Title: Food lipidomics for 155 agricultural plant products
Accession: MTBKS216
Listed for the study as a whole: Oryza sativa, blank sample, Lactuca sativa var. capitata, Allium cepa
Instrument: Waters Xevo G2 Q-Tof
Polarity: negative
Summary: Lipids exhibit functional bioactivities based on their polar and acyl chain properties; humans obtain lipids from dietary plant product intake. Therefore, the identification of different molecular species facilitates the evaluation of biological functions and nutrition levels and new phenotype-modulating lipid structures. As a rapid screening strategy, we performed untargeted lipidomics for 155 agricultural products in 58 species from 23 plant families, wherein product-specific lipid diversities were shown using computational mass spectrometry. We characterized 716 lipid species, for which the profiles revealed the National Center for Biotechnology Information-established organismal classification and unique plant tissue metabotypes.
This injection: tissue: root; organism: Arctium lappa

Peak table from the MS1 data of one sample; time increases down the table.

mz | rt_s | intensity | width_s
162.8381 | 268 | 1.6e2 | 2
729.5318 | 268 | 2.6e2 | 2
852.4917 | 268 | 1.7e2 | 2
869.5644 | 268 | 1.4e2 | 2
697.4904 | 268 | 3.4e2 | 2
125.0360 | 268 | 2.1e2 | 2
738.5151 | 269 | 2.4e2 | 3
148.0503 | 269 | 2.2e2 | 2
758.4894 | 269 | 1.5e2 | 2
829.5842 | 269 | 2.9e2 | 4
673.4765 | 269 | 2.1e2 | 2
856.5412 | 269 | 1.9e2 | 2
868.5444 | 269 | 1.7e2 | 1
800.5293 | 269 | 4.4e2 | 3
669.4616 | 269 | 3.6e2 | 2
871.5587 | 269 | 2.1e2 | 3
792.5366 | 269 | 5.6e2 | 2
854.5321 | 269 | 4.1e2 | 2
160.8388 | 269 | 3.0e2 | 1
320.7159 | 269 | 1.9e2 | 5
715.5009 | 270 | 4.4e2 | 2
829.5672 | 270 | 3.0e2 | 4
124.0511 | 270 | 2.3e2 | 2
870.5336 | 270 | 3.3e2 | 1
698.4847 | 270 | 1.6e2 | 3
884.6366 | 270 | 3.5e2 | 1
819.5514 | 270 | 3.5e2 | 1
187.9428 | 270 | 2.5e2 | 1
758.5016 | 270 | 2.4e2 | 1
182.8315 | 270 | 2.1e2 | 2
670.4553 | 270 | 1.9e2 | 2
784.5458 | 270 | 2.4e2 | 1
806.5759 | 270 | 1.9e2 | 2
322.7062 | 270 | 1.9e2 | 2
840.5718 | 270 | 1.8e2 | 1
832.5678 | 271 | 1.7e2 | 1
199.8038 | 271 | 3.7e2 | 2
833.5387 | 271 | 2.4e2 | 2
820.5480 | 271 | 2.1e2 | 1
685.4726 | 271 | 1.9e2 | 2
670.4632 | 271 | 2.8e2 | 1
219.8483 | 271 | 2.1e2 | 2
195.8029 | 271 | 1.7e2 | 2
814.5657 | 271 | 1.6e2 | 2
136.0464 | 271 | 1.6e2 | 1
784.5557 | 271 | 1.5e2 | 1
817.5660 | 272 | 3.6e2 | 1
195.8085 | 272 | 2.7e2 | 2
123.0559 | 272 | 2.3e2 | 5
148.0487 | 272 | 1.6e2 | 2
142.8810 | 272 | 2.2e2 | 3
110.0408 | 272 | 2.0e2 | 2
922.6252 | 272 | 4.2e2 | 1
855.5845 | 272 | 3.1e2 | 2
854.5905 | 272 | 2.0e2 | 1
714.5019 | 273 | 5.4e2 | 3
219.8442 | 273 | 3.2e2 | 2
878.5180 | 273 | 1.6e2 | 1
320.7124 | 273 | 2.9e2 | 2
124.0520 | 273 | 1.7e2 | 6
770.4139 | 273 | 1.5e2 | 2
854.5316 | 273 | 3.8e2 | 1
649.4594 | 273 | 2.9e2 | 3
130.0394 | 273 | 2.4e2 | 2
951.5169 | 273 | 2.1e2 | 3
827.5534 | 273 | 4.4e2 | 3
697.4804 | 274 | 4.6e2 | 3
739.4490 | 274 | 1.8e2 | 2
792.5161 | 274 | 5.0e2 | 2
800.5372 | 274 | 3.8e2 | 5
844.5827 | 274 | 2.0e2 | 5
651.4681 | 274 | 1.6e2 | 3
320.7170 | 274 | 3.5e2 | 2
814.5745 | 274 | 3.3e2 | 1
818.5395 | 274 | 1.7e2 | 4
854.5106 | 274 | 5.4e2 | 2
812.5511 | 274 | 4.8e2 | 2
820.5682 | 274 | 3.3e2 | 2
160.8375 | 274 | 2.0e2 | 3
780.5639 | 275 | 2.0e2 | 2
878.5194 | 275 | 2.7e2 | 2
199.8042 | 275 | 2.1e2 | 2
744.5389 | 275 | 4.4e2 | 2
769.4351 | 275 | 3.5e2 | 2
187.9410 | 275 | 2.2e2 | 1
651.4611 | 276 | 3.3e2 | 1
691.4298 | 276 | 3.0e2 | 3
841.5193 | 276 | 2.3e2 | 2
862.6165 | 276 | 5.2e2 | 5
828.5665 | 276 | 3.0e2 | 2
160.8418 | 276 | 2.7e2 | 2
840.4955 | 277 | 2.4e2 | 2
791.4104 | 277 | 1.4e2 | 2
854.5399 | 277 | 3.9e2 | 2
870.5471 | 277 | 2.3e2 | 3
714.5173 | 277 | 5.3e2 | 4
873.6437 | 277 | 3.0e2 | 2
847.5838 | 277 | 2.0e2 | 1
872.6569 | 278 | 4.2e2 | 1
794.5281 | 278 | 1.8e2 | 4
868.6298 | 278 | 3.4e2 | 2
219.8473 | 278 | 3.2e2 | 2
826.6348 | 278 | 3.1e2 | 2
322.7128 | 278 | 2.6e2 | 2
924.5973 | 278 | 2.6e2 | 2
320.7198 | 278 | 2.5e2 | 1
793.4217 | 278 | 2.0e2 | 2
136.0542 | 278 | 1.6e2 | 3
583.5287 | 279 | 2.9e2 | 2
868.5956 | 279 | 2.4e2 | 2
825.5457 | 279 | 2.4e2 | 4
864.6175 | 279 | 3.5e2 | 3
144.8823 | 279 | 3.3e2 | 1
124.0517 | 279 | 2.1e2 | 2
883.5522 | 279 | 1.8e2 | 1
793.5458 | 279 | 1.5e2 | 2
714.5024 | 279 | 3.0e2 | 2
649.4711 | 279 | 2.7e2 | 2
195.8095 | 279 | 4.5e2 | 4
144.8785 | 279 | 4.0e2 | 2
107.0234 | 279 | 2.6e2 | 2
816.5675 | 280 | 3.1e2 | 2
137.0052 | 280 | 2.2e2 | 2
801.5393 | 280 | 2.0e2 | 2
127.0517 | 280 | 1.6e2 | 1
673.4779 | 280 | 4.6e2 | 2
824.5349 | 280 | 2.9e2 | 2
794.5390 | 280 | 1.9e2 | 1
573.4959 | 280 | 4.5e2 | 4
694.4539 | 280 | 3.9e2 | 3
793.4406 | 280 | 2.3e2 | 3
187.9372 | 280 | 1.8e2 | 2
854.5161 | 280 | 2.8e2 | 2
827.5789 | 280 | 2.6e2 | 2
698.4767 | 280 | 2.0e2 | 2
715.5119 | 280 | 1.7e2 | 2
572.4942 | 281 | 2.1e2 | 2
130.0414 | 281 | 1.5e2 | 3
670.4560 | 281 | 3.3e2 | 2
142.8839 | 281 | 2.3e2 | 4
734.4656 | 281 | 1.5e2 | 1
197.8059 | 281 | 5.1e2 | 6
853.5736 | 281 | 3.7e2 | 1
100.9349 | 281 | 2.3e2 | 1
425.3932 | 281 | 1.9e2 | 2
715.5119 | 281 | 1.7e2 | 2
742.5422 | 282 | 3.3e2 | 2
820.5606 | 282 | 3.1e2 | 3
804.5815 | 282 | 1.9e2 | 4
199.8058 | 282 | 3.3e2 | 4
174.9609 | 282 | 2.0e2 | 3
818.5776 | 282 | 3.4e2 | 2
150.0675 | 282 | 1.5e2 | 3
165.0184 | 283 | 2.9e2 | 2
878.5039 | 283 | 2.0e2 | 2
794.5264 | 283 | 1.8e2 | 3
131.0409 | 283 | 1.7e2 | 2
322.7152 | 283 | 2.3e2 | 2
320.7184 | 283 | 2.3e2 | 2
219.8423 | 283 | 2.0e2 | 3
856.5955 | 284 | 4.0e2 | 3
812.5264 | 284 | 1.5e2 | 1
697.4734 | 284 | 3.5e2 | 3
182.8344 | 284 | 1.7e2 | 6
814.5638 | 284 | 4.2e2 | 6
952.4892 | 284 | 3.8e2 | 2
187.9429 | 284 | 2.3e2 | 4
820.5514 | 285 | 3.6e2 | 3
824.5245 | 285 | 3.5e2 | 2
800.5275 | 285 | 3.2e2 | 2
841.5966 | 285 | 2.4e2 | 2
199.8079 | 285 | 2.0e2 | 2
857.5986 | 285 | 2.6e2 | 2
833.5061 | 285 | 1.7e2 | 3
670.4538 | 286 | 3.2e2 | 2
769.4306 | 286 | 3.2e2 | 3
827.5723 | 286 | 1.8e2 | 1
197.8037 | 286 | 3.1e2 | 1
160.8400 | 286 | 3.5e2 | 2
795.4265 | 286 | 2.2e2 | 2
219.8433 | 286 | 1.9e2 | 1
791.4182 | 286 | 2.2e2 | 2
793.4185 | 287 | 3.0e2 | 3
832.5944 | 287 | 2.7e2 | 2
1009.5536 | 287 | 2.1e2 | 2
866.5836 | 287 | 1.8e2 | 2
120.0551 | 287 | 1.6e2 | 1
144.8799 | 287 | 3.0e2 | 3
123.0552 | 287 | 2.4e2 | 2
862.6451 | 287 | 4.0e2 | 3
197.8073 | 287 | 3.7e2 | 1
714.5080 | 287 | 1.7e2 | 3
815.5590 | 288 | 3.1e2 | 8
485.2852 | 288 | 1.8e2 | 2
122.0340 | 288 | 1.6e2 | 2
162.8407 | 288 | 1.4e2 | 2
768.5447 | 288 | 5.1e2 | 2
926.6826 | 288 | 3.3e2 | 2
320.7154 | 288 | 2.8e2 | 2
112.9940 | 288 | 2.8e2 | 1
1011.5491 | 288 | 1.6e2 | 3
899.6475 | 288 | 2.4e2 | 3
928.6379 | 288 | 4.0e2 | 1
803.5521 | 288 | 2.2e2 | 2
880.6362 | 289 | 3.5e2 | 3
824.5305 | 289 | 2.2e2 | 3
900.6468 | 289 | 2.8e2 | 3
1020.5005 | 289 | 2.6e2 | 3
121.0387 | 289 | 2.1e2 | 2
814.5505 | 290 | 4.5e2 | 3
854.6122 | 290 | 2.3e2 | 3
927.6649 | 290 | 1.7e2 | 3
945.5889 | 290 | 1.7e2 | 3
322.7181 | 290 | 1.6e2 | 2
941.6613 | 290 | 1.4e2 | 2
940.6204 | 290 | 4.8e2 | 5
924.6873 | 290 | 4.6e2 | 4
929.6601 | 290 | 3.8e2 | 5
955.6508 | 290 | 3.2e2 | 3
142.8825 | 290 | 2.4e2 | 2
928.6720 | 291 | 4.8e2 | 2
782.5605 | 291 | 2.8e2 | 4
124.0474 | 291 | 2.2e2 | 4
768.5474 | 291 | 2.2e2 | 1
669.4478 | 291 | 4.7e2 | 6
815.5593 | 291 | 2.8e2 | 3
782.5772 | 291 | 2.2e2 | 3
123.0515 | 291 | 1.8e2 | 3
1021.4973 | 291 | 1.5e2 | 4
926.6904 | 291 | 2.1e2 | 3
914.5974 | 291 | 3.1e2 | 4
150.0634 | 292 | 2.6e2 | 3
867.5979 | 292 | 1.5e2 | 3
852.6175 | 292 | 3.4e2 | 2
954.6288 | 292 | 2.7e2 | 1
803.5643 | 292 | 2.6e2 | 3
853.5891 | 292 | 2.6e2 | 2
801.5573 | 292 | 1.5e2 | 2
148.0510 | 292 | 2.8e2 | 2
828.5624 | 292 | 2.4e2 | 3
691.4294 | 293 | 2.1e2 | 3
854.5904 | 293 | 4.8e2 | 3
670.4423 | 293 | 2.1e2 | 2
753.4065 | 293 | 2.0e2 | 2
219.8441 | 293 | 1.9e2 | 3
136.0553 | 293 | 1.4e2 | 2
652.4692 | 293 | 1.4e2 | 4
940.6379 | 293 | 3.1e2 | 2
661.5069 | 293 | 3.1e2 | 5
857.6155 | 293 | 1.8e2 | 2
106.0391 | 293 | 2.5e2 | 2
322.7104 | 293 | 2.3e2 | 3
855.5935 | 294 | 3.5e2 | 4
758.4856 | 294 | 2.0e2 | 2
219.8399 | 294 | 2.2e2 | 2
825.5352 | 294 | 1.6e2 | 2
653.4759 | 294 | 2.2e2 | 2
107.0253 | 294 | 1.8e2 | 1
694.4500 | 294 | 4.1e2 | 6
814.5622 | 294 | 3.5e2 | 5
100.9327 | 294 | 3.3e2 | 2
802.5644 | 295 | 5.3e2 | 2
698.4747 | 295 | 2.6e2 | 3
840.5726 | 295 | 4.2e2 | 2
195.8089 | 295 | 4.1e2 | 4
791.4034 | 295 | 2.8e2 | 1
793.4295 | 295 | 2.5e2 | 7
714.5066 | 295 | 1.5e2 | 2
691.4454 | 295 | 2.4e2 | 4
221.8440 | 295 | 1.5e2 | 3
257.8219 | 296 | 2.2e2 | 2
134.0328 | 296 | 2.1e2 | 2
734.4480 | 296 | 2.0e2 | 2
769.4115 | 296 | 1.9e2 | 3
144.8819 | 296 | 3.1e2 | 2
814.5498 | 296 | 3.1e2 | 4
834.6159 | 296 | 2.1e2 | 3
871.6585 | 296 | 3.8e2 | 3
803.5619 | 296 | 3.2e2 | 1
137.0073 | 296 | 2.8e2 | 1
860.6357 | 296 | 4.3e2 | 2
844.6431 | 296 | 2.1e2 | 2
792.5297 | 296 | 1.6e2 | 1
124.0485 | 296 | 1.6e2 | 2
381.3721 | 297 | 4.4e2 | 4
841.5857 | 297 | 2.3e2 | 2
142.8816 | 297 | 1.8e2 | 3
860.6267 | 297 | 2.7e2 | 2
812.5337 | 297 | 2.0e2 | 2
922.6339 | 297 | 1.9e2 | 1
888.6527 | 298 | 1.8e2 | 2
814.5240 | 298 | 2.6e2 | 2
670.4563 | 298 | 2.5e2 | 4
793.4295 | 298 | 2.5e2 | 7
824.5308 | 298 | 1.7e2 | 3
698.4854 | 298 | 3.8e2 | 2
199.8053 | 299 | 3.8e2 | 1
127.0540 | 299 | 1.4e2 | 2
769.4314 | 299 | 3.1e2 | 4
828.5477 | 299 | 2.1e2 | 3
800.5510 | 299 | 2.0e2 | 1
867.5899 | 299 | 2.3e2 | 2
134.0349 | 300 | 2.0e2 | 3
814.5597 | 300 | 3.5e2 | 1
160.8413 | 300 | 1.6e2 | 2
221.8382 | 300 | 1.4e2 | 3
840.5676 | 300 | 3.8e2 | 3
781.5690 | 301 | 2.2e2 | 3
969.6760 | 301 | 1.7e2 | 2
893.6400 | 301 | 3.8e2 | 4
758.4709 | 301 | 2.6e2 | 1
829.6571 | 301 | 2.3e2 | 3
158.9759 | 301 | 2.2e2 | 3
841.5711 | 301 | 3.5e2 | 1
195.8107 | 301 | 2.1e2 | 1
320.7168 | 301 | 1.9e2 | 2
968.6566 | 301 | 1.7e2 | 4
917.6718 | 302 | 5.2e2 | 1
809.5885 | 302 | 4.4e2 | 3
782.5652 | 302 | 1.7e2 | 3
953.4996 | 302 | 1.6e2 | 4
927.6233 | 302 | 4.7e2 | 3
324.7108 | 302 | 1.4e2 | 3
914.6735 | 302 | 2.4e2 | 2
917.6579 | 302 | 5.0e2 | 3
855.6717 | 302 | 4.7e2 | 2
855.5930 | 302 | 4.1e2 | 3
673.4744 | 302 | 3.4e2 | 5
918.6409 | 302 | 2.1e2 | 3
810.5746 | 303 | 1.9e2 | 2
976.5158 | 303 | 1.6e2 | 2
906.5382 | 303 | 1.6e2 | 3
854.6678 | 303 | 4.8e2 | 4
1069.6778 | 303 | 1.5e2 | 2
136.0522 | 303 | 1.5e2 | 2
814.5476 | 304 | 3.3e2 | 3
793.4179 | 304 | 2.2e2 | 3
769.4379 | 304 | 2.2e2 | 3
134.0364 | 304 | 1.9e2 | 4
160.8394 | 304 | 1.6e2 | 1
843.5837 | 304 | 1.8e2 | 3
928.6098 | 304 | 4.3e2 | 3
199.8039 | 304 | 2.7e2 | 2
151.0531 | 304 | 2.6e2 | 3
142.8795 | 304 | 1.8e2 | 2
804.5821 | 304 | 1.5e2 | 2
672.4592 | 305 | 5.3e2 | 3
796.5840 | 305 | 4.3e2 | 6
953.5312 | 305 | 2.6e2 | 1
134.0321 | 305 | 1.6e2 | 3
320.7107 | 305 | 4.6e2 | 2
670.4331 | 305 | 1.9e2 | 2
840.5523 | 305 | 3.6e2 | 2
791.4213 | 305 | 3.2e2 | 1
875.6699 | 305 | 3.1e2 | 1
106.0413 | 306 | 2.8e2 | 2
698.4844 | 306 | 1.7e2 | 2
869.6127 | 306 | 4.2e2 | 1
926.6185 | 306 | 3.8e2 | 2
195.8109 | 306 | 2.3e2 | 2
691.4154 | 306 | 1.8e2 | 1
797.5952 | 306 | 3.5e2 | 1
840.5707 | 306 | 2.4e2 | 3
123.0573 | 307 | 2.8e2 | 3
158.9738 | 307 | 1.9e2 | 3
199.8097 | 307 | 3.1e2 | 1
802.5722 | 307 | 3.0e2 | 2
673.4737 | 307 | 2.9e2 | 1
197.8057 | 307 | 3.9e2 | 12
320.7120 | 307 | 2.3e2 | 2
871.6657 | 307 | 1.6e2 | 3
137.0090 | 308 | 2.9e2 | 2
144.8804 | 308 | 3.2e2 | 9
120.0561 | 308 | 3.0e2 | 3
601.5256 | 308 | 4.1e2 | 2
221.8404 | 308 | 2.2e2 | 2
322.7163 | 308 | 3.0e2 | 7
861.6356 | 308 | 2.6e2 | 4
195.8102 | 309 | 3.9e2 | 2
858.6248 | 309 | 3.5e2 | 3
802.5537 | 309 | 2.7e2 | 3
770.5766 | 309 | 2.4e2 | 1
156.8927 | 309 | 1.9e2 | 2
860.6318 | 309 | 1.5e2 | 2
952.5043 | 309 | 1.8e2 | 2
694.4685 | 309 | 3.5e2 | 2
611.5588 | 309 | 2.2e2 | 2
216.9059 | 310 | 1.9e2 | 2
324.7129 | 310 | 1.5e2 | 2
769.4343 | 310 | 4.5e2 | 2
854.5526 | 310 | 3.0e2 | 2
127.0508 | 310 | 2.1e2 | 3
854.6017 | 310 | 4.6e2 | 3
689.5619 | 310 | 4.3e2 | 3
884.6724 | 311 | 1.9e2 | 5
669.4511 | 311 | 4.3e2 | 3
653.5842 | 311 | 3.7e2 | 2
162.8379 | 311 | 2.9e2 | 1
106.0433 | 311 | 1.8e2 | 3
678.5870 | 311 | 4.4e2 | 2
